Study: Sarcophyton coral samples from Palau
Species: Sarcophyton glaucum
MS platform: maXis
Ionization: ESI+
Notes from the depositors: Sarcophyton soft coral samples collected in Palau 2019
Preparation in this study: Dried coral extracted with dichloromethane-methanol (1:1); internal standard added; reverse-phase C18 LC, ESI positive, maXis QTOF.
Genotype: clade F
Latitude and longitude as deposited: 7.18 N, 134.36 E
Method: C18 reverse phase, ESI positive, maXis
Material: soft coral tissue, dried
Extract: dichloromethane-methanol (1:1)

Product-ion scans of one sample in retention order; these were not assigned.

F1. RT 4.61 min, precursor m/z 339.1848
[119.0629  67 / 137.0364  161 / 145.0791  128 / 161.0806  84 / 171.1052  56 / 213.1112  53 / 321.1666  56 / 339.1835  1000]

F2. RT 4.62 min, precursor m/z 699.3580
[325.2046  203 / 339.1826  191 / 341.2015  222 / 381.1959  204 / 383.2152  259 / 385.1898  183 / 385.2274  235 / 397.1980  180 / 644.0128  192 / 699.3573  1000]

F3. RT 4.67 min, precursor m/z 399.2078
[148.9909  58 / 175.0946  69 / 205.0495  52 / 337.1693  62 / 339.1864  271 / 341.1988  1000 / 342.2004  122 / 356.1847  54 / 397.1871  87 / 399.2061  291]

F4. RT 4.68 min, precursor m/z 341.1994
[105.0432  19 / 117.0487  12 / 121.0768  17 / 138.0437  14 / 145.0789  13 / 157.0814  20 / 213.1473  11 / 323.1870  16 / 339.1874  42 / 341.2002  1000]

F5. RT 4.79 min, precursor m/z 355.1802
[121.0787  37 / 129.0489  32 / 141.0480  29 / 145.0823  41 / 153.0025  27 / 182.0927  29 / 187.0704  39 / 205.0212  38 / 353.1673  83 / 355.1794  1000]

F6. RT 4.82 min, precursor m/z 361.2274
[109.0754  30 / 143.0644  29 / 145.0785  33 / 155.0648  34 / 159.0964  30 / 197.1155  82 / 301.2033  487 / 302.2078  68 / 359.2137  127 / 361.2269  1000]

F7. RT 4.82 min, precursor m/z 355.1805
[105.0438  83 / 117.0448  56 / 131.0616  71 / 142.0568  54 / 143.0591  53 / 147.0947  56 / 161.0750  69 / 185.0785  72 / 353.1674  67 / 355.1813  1000]

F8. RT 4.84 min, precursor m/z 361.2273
[119.0598  75 / 131.0620  120 / 147.0944  138 / 158.0832  74 / 169.0820  87 / 197.1156  76 / 301.2014  385 / 302.2086  85 / 359.2118  370 / 361.2255  1000]

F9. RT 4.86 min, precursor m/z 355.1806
[91.0290  53 / 93.0435  66 / 107.0603  54 / 133.0775  76 / 159.0966  53 / 163.1239  76 / 165.0030  55 / 169.0830  50 / 353.1651  81 / 355.1786  1000]

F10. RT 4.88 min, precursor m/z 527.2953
[467.2729  326 / 468.2751  94 / 469.2812  18 / 527.2957  1000]

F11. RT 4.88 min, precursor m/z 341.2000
[119.0616  112 / 121.0765  63 / 131.0624  94 / 145.0770  59 / 173.1129  61 / 181.0876  68 / 213.1472  71 / 297.0916  93 / 339.1837  223 / 341.2001  1000]

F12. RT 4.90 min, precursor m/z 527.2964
[200.1484  21 / 201.1546  18 / 329.1675  21 / 371.1450  16 / 375.1754  19 / 467.2715  373 / 468.2726  153 / 469.2772  19 / 525.2929  27 / 527.2957  1000]

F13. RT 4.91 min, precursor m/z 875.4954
[339.1827  132 / 541.2723  120 / 542.2758  78 / 559.2868  131 / 631.3256  77 / 632.3235  64 / 699.3883  155 / 700.3940  54 / 857.4899  82 / 875.4975  1000]

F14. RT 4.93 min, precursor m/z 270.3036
[95.0593  13 / 102.1015  29 / 105.0435  10 / 107.0614  10 / 119.0621  12 / 173.1134  13 / 184.1899  23 / 186.2037  298 / 187.2061  34 / 270.3035  1000]

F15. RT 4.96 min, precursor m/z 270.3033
[102.1021  32 / 133.0789  14 / 157.0800  18 / 159.0945  14 / 171.0963  22 / 184.1889  28 / 186.2029  317 / 187.2065  49 / 226.2387  14 / 270.3029  1000]

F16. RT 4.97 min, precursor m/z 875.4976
[339.1844  126 / 503.2383  121 / 541.2715  107 / 542.2868  59 / 559.2855  111 / 560.2893  64 / 631.3286  111 / 857.4850  130 / 858.4902  66 / 875.4932  1000]

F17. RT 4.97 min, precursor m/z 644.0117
[325.2041  1000 / 326.2065  277 / 327.2189  350 / 328.2234  63 / 339.1876  45 / 341.2001  648 / 342.2043  132 / 343.2113  24 / 355.1789  28 / 644.0129  44]

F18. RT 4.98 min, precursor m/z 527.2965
[467.2722  248 / 468.2770  79 / 469.2781  16 / 527.2956  1000]

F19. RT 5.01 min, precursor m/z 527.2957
[467.2724  296 / 468.2761  96 / 469.2797  14 / 527.2953  1000]

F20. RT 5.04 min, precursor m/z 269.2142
[143.0639  462 / 145.0797  398 / 147.0957  411 / 157.0806  712 / 159.0971  576 / 171.0968  594 / 185.1145  567 / 199.1314  676 / 213.1479  635 / 269.2146  1000]

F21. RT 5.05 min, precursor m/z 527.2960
[327.2202  118 / 328.2240  37 / 343.1828  18 / 373.1610  9 / 467.2728  278 / 468.2767  68 / 469.2773  13 / 525.2642  12 / 525.3122  15 / 527.2952  1000]

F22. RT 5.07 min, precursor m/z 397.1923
[91.0261  21 / 129.0459  18 / 131.0626  28 / 133.0778  25 / 211.1303  17 / 327.2213  120 / 337.1685  331 / 338.1728  80 / 339.1808  30 / 397.1915  1000]

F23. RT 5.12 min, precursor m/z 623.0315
[331.9460  86 / 393.9636  155 / 413.9713  93 / 415.9673  120 / 455.9836  141 / 475.9904  153 / 477.9860  287 / 540.0038  826 / 558.0160  236 / 623.0316  1000]

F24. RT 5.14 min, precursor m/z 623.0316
[393.9646  158 / 413.9716  114 / 415.9664  105 / 455.9837  164 / 475.9901  180 / 477.9862  283 / 540.0037  852 / 541.0071  92 / 558.0150  271 / 623.0315  1000]

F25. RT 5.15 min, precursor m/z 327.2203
[74.0307  567 / 130.0641  230 / 252.2559  226 / 264.2559  384 / 270.2650  340 / 282.2697  1000 / 294.2708  331 / 300.2807  307 / 312.2789  268 / 327.2199  870]

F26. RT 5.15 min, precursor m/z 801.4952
[339.1832  20 / 459.3125  7 / 483.2696  12 / 485.2851  245 / 486.2889  65 / 487.2901  11 / 783.4851  8 / 798.4707  9 / 799.4799  51 / 801.4943  1000]

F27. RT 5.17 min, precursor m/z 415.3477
[70.0347  220 / 115.0620  1000 / 116.0463  379 / 133.0745  82 / 141.0439  56 / 158.0611  62 / 379.3252  84 / 380.3105  97 / 397.3360  60 / 398.3227  83]

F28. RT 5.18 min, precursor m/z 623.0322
[393.9646  144 / 413.9718  95 / 415.9665  85 / 455.9827  130 / 475.9898  148 / 477.9862  266 / 540.0038  746 / 541.0078  89 / 558.0154  258 / 623.0319  1000]

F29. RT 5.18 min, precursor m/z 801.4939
[339.1855  23 / 397.1929  40 / 467.2699  28 / 483.2722  49 / 485.2843  378 / 486.2884  103 / 487.2957  29 / 783.4974  23 / 799.4814  146 / 801.4936  1000]

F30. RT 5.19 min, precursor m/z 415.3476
[70.0344  181 / 115.0617  1000 / 116.0460  392 / 133.0743  57 / 141.0439  55 / 158.0609  86 / 379.3249  71 / 380.3090  86 / 397.3370  53 / 398.3200  65]

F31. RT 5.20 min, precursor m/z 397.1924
[121.0408  13 / 145.0817  13 / 183.1027  11 / 293.1776  13 / 337.1688  234 / 338.1727  37 / 339.1782  38 / 340.1872  16 / 355.1827  22 / 397.1919  1000]

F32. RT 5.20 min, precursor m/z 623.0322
[393.9642  174 / 413.9712  118 / 415.9673  117 / 455.9833  154 / 475.9898  177 / 477.9855  315 / 540.0042  780 / 541.0071  98 / 558.0154  238 / 623.0314  1000]

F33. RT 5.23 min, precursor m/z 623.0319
[393.9641  162 / 413.9720  76 / 415.9679  95 / 455.9827  140 / 475.9900  139 / 477.9857  297 / 540.0045  799 / 541.0067  85 / 558.0160  257 / 623.0317  1000]

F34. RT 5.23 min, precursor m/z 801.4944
[467.2744  39 / 468.2803  39 / 483.2670  63 / 485.2841  428 / 486.2874  154 / 487.2879  35 / 783.4855  34 / 798.4672  41 / 799.4810  167 / 801.4938  1000]

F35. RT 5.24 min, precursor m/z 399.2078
[135.0573  30 / 159.0972  31 / 163.0540  35 / 337.1682  196 / 338.1737  61 / 339.1787  31 / 341.1986  51 / 359.2500  98 / 397.1882  151 / 399.2072  1000]

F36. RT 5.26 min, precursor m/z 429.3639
[84.0521  150 / 111.0652  76 / 116.0467  325 / 129.0793  1000 / 130.0623  76 / 147.0923  215 / 155.0605  82 / 173.0742  97 / 411.3483  130 / 429.3629  438]

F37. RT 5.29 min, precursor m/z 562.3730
[86.0686  11 / 104.0812  526 / 105.0841  31 / 132.0791  210 / 133.0829  15 / 178.0885  66 / 562.3724  1000]

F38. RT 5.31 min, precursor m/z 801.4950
[339.1870  20 / 340.1874  6 / 483.2681  14 / 485.2839  208 / 486.2886  65 / 487.2962  12 / 784.4905  6 / 799.4799  32 / 801.4939  1000]

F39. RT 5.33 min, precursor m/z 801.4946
[339.1846  24 / 468.2745  10 / 483.2662  21 / 485.2843  312 / 486.2878  95 / 487.2918  19 / 783.4858  19 / 784.4894  10 / 799.4760  37 / 801.4940  1000]

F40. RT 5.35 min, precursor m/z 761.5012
[175.0558  304 / 259.1557  109 / 381.1962  271 / 382.2008  237 / 399.2079  1000 / 400.2119  854 / 401.2117  126 / 433.2339  116 / 707.4686  118 / 725.4789  94]

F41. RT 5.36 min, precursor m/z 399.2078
[105.0446  5 / 109.0768  6 / 121.0763  7 / 337.1702  14 / 339.1840  239 / 340.1876  43 / 341.1905  9 / 397.1919  41 / 399.2073  1000]

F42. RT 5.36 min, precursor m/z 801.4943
[339.1853  16 / 399.2104  7 / 468.2812  8 / 483.2696  7 / 485.2848  247 / 486.2888  82 / 487.2948  13 / 783.4883  16 / 799.4752  16 / 801.4946  1000]

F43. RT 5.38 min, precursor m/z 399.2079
[107.0591  5 / 119.0607  7 / 121.0773  9 / 159.0950  6 / 177.1463  5 / 339.1838  255 / 340.1872  43 / 341.1901  7 / 397.1903  6 / 399.2075  1000]

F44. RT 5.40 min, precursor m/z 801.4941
[339.1842  15 / 468.2801  12 / 469.2842  7 / 485.2841  286 / 486.2881  83 / 487.2903  13 / 783.4835  26 / 784.4887  16 / 799.4780  8 / 801.4941  1000]

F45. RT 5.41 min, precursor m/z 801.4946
[339.1866  16 / 467.2704  11 / 468.2803  18 / 485.2842  324 / 486.2875  101 / 487.2934  16 / 783.4828  28 / 784.4883  19 / 799.4816  13 / 801.4947  1000]

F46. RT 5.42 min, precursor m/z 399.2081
[147.0960  21 / 157.0835  19 / 187.0555  15 / 257.1116  18 / 339.1841  329 / 340.1848  48 / 341.1852  26 / 357.1966  30 / 359.1815  31 / 399.2077  1000]

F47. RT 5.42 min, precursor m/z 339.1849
[95.0575  16 / 105.0417  14 / 121.0785  14 / 133.0791  14 / 145.0782  15 / 147.0946  15 / 160.9059  14 / 256.9613  16 / 337.1664  60 / 339.1853  1000]

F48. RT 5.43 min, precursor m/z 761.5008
[135.0946  430 / 153.1071  449 / 175.0557  1000 / 259.1574  506 / 399.2072  435 / 415.2216  420 / 433.2319  667 / 451.2434  493 / 689.4562  508 / 707.4700  785]

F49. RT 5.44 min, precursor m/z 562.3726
[86.0682  18 / 104.0812  733 / 105.0841  38 / 132.0789  238 / 133.0818  26 / 562.3717  1000]

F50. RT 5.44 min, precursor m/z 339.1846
[95.0579  73 / 107.0595  43 / 131.0624  66 / 135.0962  43 / 145.0800  56 / 150.9838  35 / 155.0647  53 / 255.0922  37 / 337.1730  60 / 339.1842  1000]

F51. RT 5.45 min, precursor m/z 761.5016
[109.0753  266 / 175.0567  859 / 415.2218  281 / 433.2318  1000 / 451.2421  430 / 689.4583  460 / 707.4697  669 / 708.4706  407 / 725.4843  319 / 726.4794  323]

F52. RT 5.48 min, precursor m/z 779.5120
[135.0963  205 / 175.0568  1000 / 259.1566  238 / 433.2317  321 / 449.3008  243 / 451.2405  225 / 655.4001  278 / 671.3624  613 / 707.4697  284 / 725.4757  223]

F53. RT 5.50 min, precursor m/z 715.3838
[399.2083  357 / 517.2527  770 / 518.2536  275 / 655.3693  147 / 671.3669  252 / 672.3723  152 / 683.3546  639 / 684.3606  326 / 697.3781  220 / 715.3857  1000]

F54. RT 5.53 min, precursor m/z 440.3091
[154.9906  71 / 266.2716  1000 / 267.2757  189 / 284.2836  255 / 285.2892  64 / 364.2556  68 / 381.1944  96 / 383.2131  85 / 420.2813  53 / 438.2920  84]

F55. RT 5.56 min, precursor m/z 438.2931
[104.0805  187 / 144.0596  297 / 266.2710  1000 / 267.2729  201 / 284.2848  239 / 371.2697  122 / 381.1972  474 / 399.2122  153 / 435.2720  142 / 438.2960  162]

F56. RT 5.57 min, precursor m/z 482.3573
[86.0683  115 / 104.0811  1000 / 105.0846  60 / 124.9765  229 / 166.0427  40 / 184.0554  843 / 185.0588  53 / 482.3567  485]

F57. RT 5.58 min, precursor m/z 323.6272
[241.0977  563 / 243.0889  417 / 248.1081  462 / 249.0896  332 / 250.0952  269 / 255.0972  274 / 257.0877  850 / 264.0957  496 / 294.1167  1000 / 301.1251  531]

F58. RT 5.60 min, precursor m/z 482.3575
[86.0691  162 / 98.9578  22 / 104.0814  1000 / 105.0831  62 / 124.9754  188 / 166.0446  62 / 184.0552  945 / 185.0569  50 / 464.3398  22 / 482.3575  485]

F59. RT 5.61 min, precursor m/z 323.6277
[243.0909  684 / 248.1077  885 / 250.0982  557 / 255.0961  395 / 257.0877  1000 / 264.1007  518 / 269.0888  494 / 271.1117  653 / 294.1187  730 / 301.1259  460]

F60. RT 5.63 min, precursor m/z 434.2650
[130.0066  47 / 166.0643  143 / 234.1324  213 / 235.1360  42 / 302.1990  75 / 370.2641  430 / 371.2666  91 / 389.2971  34 / 419.2433  35 / 434.2647  1000]

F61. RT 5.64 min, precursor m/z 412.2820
[81.0411  197 / 95.0579  262 / 108.0228  537 / 109.0754  150 / 212.1492  140 / 224.1509  321 / 280.2148  166 / 330.2711  201 / 348.2801  1000 / 349.2823  225]

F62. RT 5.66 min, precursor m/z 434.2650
[144.0642  70 / 166.0661  142 / 234.1315  164 / 302.2003  173 / 370.2652  408 / 371.2578  68 / 419.2420  49 / 432.2225  359 / 432.2686  49 / 434.2642  1000]

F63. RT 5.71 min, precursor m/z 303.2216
[91.0269  586 / 93.0427  320 / 105.0440  1000 / 117.0455  432 / 119.0613  662 / 131.0625  751 / 133.0781  461 / 145.0797  676 / 157.0807  453 / 159.0963  457]

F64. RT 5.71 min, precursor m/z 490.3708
[86.0683  16 / 104.0810  554 / 105.0845  33 / 132.0788  205 / 490.3701  1000]

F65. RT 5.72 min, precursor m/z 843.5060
[339.1845  11 / 467.2745  14 / 527.2961  173 / 528.2985  53 / 529.2994  11 / 783.4808  12 / 799.5157  6 / 825.4911  6 / 841.4886  10 / 843.5054  1000]

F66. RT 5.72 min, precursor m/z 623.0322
[393.9637  162 / 413.9706  104 / 415.9673  99 / 455.9839  123 / 475.9899  148 / 477.9850  270 / 540.0039  727 / 541.0063  87 / 558.0149  234 / 623.0325  1000]

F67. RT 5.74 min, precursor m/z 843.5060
[339.1850  17 / 467.2749  16 / 527.2955  186 / 528.2993  60 / 529.2994  8 / 783.4919  12 / 784.4854  6 / 825.4984  7 / 841.4854  12 / 843.5054  1000]

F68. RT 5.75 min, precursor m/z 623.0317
[393.9639  170 / 413.9702  97 / 415.9681  98 / 455.9839  145 / 475.9900  164 / 477.9858  294 / 540.0043  794 / 541.0067  90 / 558.0156  246 / 623.0316  1000]

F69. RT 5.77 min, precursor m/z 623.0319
[331.9449  87 / 393.9644  155 / 415.9669  92 / 455.9839  158 / 475.9899  152 / 477.9852  268 / 540.0038  769 / 541.0057  93 / 558.0146  228 / 623.0310  1000]

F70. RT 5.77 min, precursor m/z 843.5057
[339.1850  23 / 467.2723  19 / 509.2857  31 / 510.2913  19 / 527.2950  410 / 528.3007  129 / 529.3002  22 / 825.4969  16 / 841.4797  23 / 843.5052  1000]

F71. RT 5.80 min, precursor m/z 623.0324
[393.9647  164 / 413.9706  112 / 415.9667  114 / 455.9837  140 / 475.9905  181 / 477.9863  311 / 540.0043  827 / 541.0055  84 / 558.0154  237 / 623.0317  1000]

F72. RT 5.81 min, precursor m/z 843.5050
[339.1857  20 / 467.2752  16 / 509.2860  63 / 510.2923  38 / 527.2968  425 / 528.3004  147 / 529.3015  26 / 825.4955  35 / 826.4984  26 / 843.5048  1000]

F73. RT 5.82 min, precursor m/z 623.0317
[393.9644  170 / 413.9707  110 / 415.9659  121 / 455.9831  157 / 475.9900  164 / 477.9863  302 / 540.0039  793 / 541.0065  92 / 558.0150  261 / 623.0319  1000]

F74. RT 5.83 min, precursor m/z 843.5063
[339.1838  29 / 467.2759  18 / 509.2856  39 / 510.2910  31 / 527.2975  301 / 528.3007  99 / 825.4939  35 / 826.4979  18 / 841.4863  24 / 843.5059  1000]

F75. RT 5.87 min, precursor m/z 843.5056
[339.1849  12 / 467.2743  16 / 527.2957  174 / 528.2991  60 / 529.3029  12 / 783.4852  9 / 784.4926  5 / 825.4968  6 / 841.4910  7 / 843.5054  1000]

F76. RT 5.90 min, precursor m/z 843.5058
[339.1848  18 / 467.2738  21 / 510.2919  9 / 527.2963  276 / 528.2998  95 / 529.3038  19 / 783.4841  12 / 825.4976  14 / 841.4865  8 / 843.5057  1000]

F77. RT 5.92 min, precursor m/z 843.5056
[339.1844  18 / 467.2734  19 / 527.2963  252 / 528.2997  76 / 529.3021  15 / 783.4829  10 / 825.4935  11 / 826.4996  6 / 841.4878  6 / 843.5059  1000]

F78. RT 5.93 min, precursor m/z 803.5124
[135.0943  608 / 147.0954  270 / 175.0565  1000 / 217.1792  335 / 241.1447  235 / 259.1566  755 / 433.2328  581 / 451.2423  408 / 689.4592  233 / 707.4673  382]

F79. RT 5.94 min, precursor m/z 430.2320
[137.0378  516 / 233.1039  647 / 242.1108  837 / 243.1176  427 / 329.1706  465 / 347.1803  1000 / 391.1727  409 / 391.2139  988 / 391.7157  510 / 400.2234  902]

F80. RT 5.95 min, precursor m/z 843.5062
[339.1843  13 / 467.2735  20 / 510.2923  8 / 527.2959  261 / 528.3000  86 / 529.3002  16 / 783.4848  10 / 825.4933  18 / 826.4992  10 / 843.5055  1000]

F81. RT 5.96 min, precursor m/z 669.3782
[339.1839  130 / 353.1638  680 / 354.1671  163 / 355.1768  79 / 520.1685  32 / 521.1772  27 / 522.1845  26 / 643.2030  41 / 653.3834  36 / 669.3758  1000]

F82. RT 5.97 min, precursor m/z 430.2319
[233.1056  675 / 242.1110  1000 / 329.1688  457 / 347.1822  691 / 373.1577  278 / 391.1726  407 / 391.2156  658 / 391.7145  301 / 400.2206  768 / 400.7220  458]

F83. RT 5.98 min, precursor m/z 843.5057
[339.1838  15 / 467.2741  23 / 510.2908  18 / 527.2963  311 / 528.2996  96 / 529.3030  20 / 783.4817  9 / 825.4961  28 / 826.4977  17 / 843.5056  1000]

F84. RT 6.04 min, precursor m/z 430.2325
[135.0952  154 / 137.0385  205 / 233.1061  473 / 242.1111  1000 / 243.1166  160 / 251.1176  192 / 329.1696  268 / 347.1819  508 / 348.1821  153 / 391.2144  133]

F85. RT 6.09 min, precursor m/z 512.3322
[75.0137  141 / 88.0113  419 / 98.9577  1000 / 106.0245  348 / 154.9900  753 / 173.0020  524 / 185.9981  159 / 327.3152  332 / 407.2841  165 / 425.2974  281]

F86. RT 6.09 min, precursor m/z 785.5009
[135.0941  24 / 175.0571  31 / 339.1843  49 / 467.2732  1000 / 468.2787  284 / 469.2818  43 / 707.4745  35 / 782.4695  25 / 783.4830  944 / 785.4920  149]

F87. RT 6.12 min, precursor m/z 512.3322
[75.0144  159 / 85.0729  161 / 88.0113  515 / 98.9577  1000 / 106.0238  413 / 154.9898  954 / 173.0023  488 / 327.3166  456 / 338.2964  155 / 425.2968  419]

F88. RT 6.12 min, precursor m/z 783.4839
[175.0588  21 / 319.2136  30 / 339.1859  60 / 465.2605  31 / 467.2734  1000 / 468.2778  269 / 469.2789  62 / 707.4701  24 / 781.4698  123 / 783.4832  834]

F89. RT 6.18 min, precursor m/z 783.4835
[339.1836  32 / 465.2571  40 / 466.2632  12 / 467.2735  268 / 468.2775  74 / 469.2776  11 / 713.4056  6 / 765.4713  6 / 781.4711  43 / 783.4835  1000]

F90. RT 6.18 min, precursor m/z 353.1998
[117.0441  27 / 119.0583  27 / 131.0657  22 / 145.0819  24 / 166.0423  19 / 173.1191  25 / 187.1272  23 / 203.0863  26 / 230.1266  27 / 353.2015  1000]

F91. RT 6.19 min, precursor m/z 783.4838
[319.2173  9 / 339.1852  37 / 340.1886  7 / 465.2560  21 / 467.2733  320 / 468.2771  96 / 469.2783  16 / 713.4089  7 / 781.4669  17 / 783.4836  1000]

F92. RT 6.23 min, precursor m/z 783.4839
[177.0723  20 / 339.1861  46 / 353.1983  19 / 434.3358  21 / 465.2588  116 / 466.2575  37 / 467.2728  317 / 468.2776  120 / 781.4695  209 / 783.4824  1000]

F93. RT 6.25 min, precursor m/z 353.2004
[91.0259  24 / 105.0467  30 / 123.0548  38 / 124.0635  28 / 125.0598  29 / 133.0773  33 / 151.0914  23 / 159.0957  31 / 294.2079  30 / 353.2001  1000]

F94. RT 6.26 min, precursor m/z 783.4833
[339.1852  39 / 340.1876  12 / 393.1983  16 / 465.2577  281 / 466.2615  76 / 467.2731  214 / 468.2783  67 / 469.2834  16 / 781.4680  407 / 783.4836  1000]

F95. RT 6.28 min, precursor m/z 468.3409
[98.9577  28 / 154.9901  49 / 294.3050  1000 / 295.3084  215 / 312.3166  238 / 313.3204  51 / 392.2852  68 / 448.3149  44 / 466.3267  69]

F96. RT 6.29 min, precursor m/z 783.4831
[339.1852  46 / 340.1872  16 / 393.1966  20 / 465.2581  226 / 466.2621  58 / 467.2726  310 / 468.2769  113 / 469.2803  19 / 781.4681  397 / 783.4833  1000]

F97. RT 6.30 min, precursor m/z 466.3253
[98.9575  23 / 154.9899  64 / 294.3049  1000 / 295.3081  252 / 296.3121  22 / 312.3160  252 / 313.3184  61 / 392.2852  55 / 448.3138  57 / 466.3252  90]

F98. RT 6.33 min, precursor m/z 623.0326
[393.9646  152 / 413.9715  94 / 415.9673  86 / 455.9832  151 / 475.9900  138 / 477.9854  296 / 540.0043  784 / 541.0058  82 / 558.0151  256 / 623.0326  1000]

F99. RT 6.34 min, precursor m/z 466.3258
[154.9895  76 / 294.3045  1000 / 295.3085  325 / 312.3163  276 / 313.3179  71 / 392.2877  69 / 448.3141  76 / 463.2349  203 / 464.2313  511 / 466.3256  117]

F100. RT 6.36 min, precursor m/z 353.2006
[99.0181  24 / 133.0825  31 / 136.0633  32 / 147.0922  23 / 148.0637  45 / 149.0717  20 / 173.0762  23 / 202.0884  20 / 315.1533  109 / 353.2008  1000]

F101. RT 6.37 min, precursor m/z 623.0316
[331.9445  89 / 393.9649  166 / 413.9717  119 / 415.9679  89 / 455.9844  148 / 475.9899  185 / 477.9863  297 / 540.0042  776 / 558.0158  283 / 623.0320  1000]

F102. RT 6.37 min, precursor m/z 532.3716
[86.0688  47 / 104.0810  213 / 146.9610  80 / 473.2964  1000 / 474.2998  282 / 475.3001  40 / 532.3722  152]

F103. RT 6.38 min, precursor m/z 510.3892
[86.0680  131 / 104.0810  1000 / 105.0846  68 / 124.9762  231 / 166.0436  38 / 184.0555  815 / 185.0587  50 / 510.3893  645]

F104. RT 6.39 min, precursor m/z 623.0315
[393.9648  178 / 413.9713  114 / 415.9665  103 / 455.9837  150 / 475.9901  179 / 477.9857  292 / 540.0040  768 / 541.0070  81 / 558.0147  269 / 623.0316  1000]

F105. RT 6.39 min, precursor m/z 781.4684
[339.1849  85 / 340.1873  21 / 393.1995  35 / 465.2565  322 / 466.2613  98 / 467.2723  192 / 468.2751  59 / 681.4122  16 / 709.4122  15 / 781.4679  1000]

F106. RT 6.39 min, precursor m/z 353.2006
[95.0578  33 / 105.0429  36 / 107.0591  53 / 109.0764  32 / 121.0420  32 / 121.0771  39 / 147.0609  34 / 147.0922  41 / 315.1541  51 / 353.1988  1000]

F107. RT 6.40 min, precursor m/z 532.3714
[86.0680  35 / 104.0809  277 / 146.9607  88 / 194.9185  25 / 262.9116  39 / 473.2981  1000 / 474.2995  290 / 475.3023  54 / 532.3735  154]

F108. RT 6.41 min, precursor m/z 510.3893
[86.0685  117 / 104.0812  1000 / 105.0843  78 / 124.9763  220 / 166.0431  26 / 184.0555  750 / 185.0582  62 / 492.3780  21 / 510.3886  572]

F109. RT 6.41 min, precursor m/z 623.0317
[393.9644  156 / 413.9718  108 / 415.9679  112 / 455.9828  154 / 475.9905  166 / 477.9865  296 / 540.0039  767 / 541.0066  97 / 558.0153  275 / 623.0322  1000]

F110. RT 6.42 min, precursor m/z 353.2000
[121.0441  52 / 123.0945  55 / 157.0790  70 / 170.0864  74 / 177.0058  78 / 203.0854  57 / 215.0409  46 / 353.2018  1000]

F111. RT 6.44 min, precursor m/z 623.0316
[331.9451  92 / 393.9640  183 / 413.9709  122 / 415.9666  121 / 455.9836  167 / 475.9904  174 / 477.9863  318 / 540.0040  810 / 558.0154  277 / 623.0319  1000]

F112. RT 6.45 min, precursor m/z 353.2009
[90.9502  54 / 95.0222  37 / 131.0593  35 / 147.0938  41 / 179.0174  46 / 223.1256  47 / 310.3398  44 / 351.1319  33 / 351.1992  33 / 353.2004  1000]

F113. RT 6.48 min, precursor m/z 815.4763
[275.1877  28 / 423.1429  46 / 485.2853  167 / 486.2920  187 / 487.2956  60 / 683.3878  172 / 684.4000  97 / 767.3372  58 / 813.4619  128 / 815.4786  1000]

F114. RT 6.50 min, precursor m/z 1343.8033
[683.3936  1000 / 684.3972  438 / 685.3994  103]

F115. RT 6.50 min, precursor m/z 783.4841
[319.2139  9 / 339.1833  25 / 465.2577  18 / 466.2609  13 / 467.2733  290 / 468.2768  101 / 469.2824  19 / 766.4745  8 / 781.4711  61 / 783.4834  1000]

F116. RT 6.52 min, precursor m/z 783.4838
[339.1850  27 / 465.2567  44 / 467.2734  290 / 468.2780  93 / 469.2820  17 / 471.3236  64 / 472.3303  10 / 765.4769  8 / 781.4695  111 / 783.4828  1000]

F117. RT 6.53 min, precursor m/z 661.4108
[151.0902  254 / 179.0867  1000 / 203.1262  332 / 407.2135  352 / 625.3854  694 / 626.3921  398 / 643.4034  388 / 658.4194  236 / 659.4191  305 / 661.4146  294]

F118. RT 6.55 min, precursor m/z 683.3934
[339.1852  48 / 340.1879  17 / 353.2039  12 / 365.1642  10 / 367.1804  245 / 368.1838  58 / 369.1879  11 / 639.4001  8 / 681.3798  11 / 683.3928  1000]
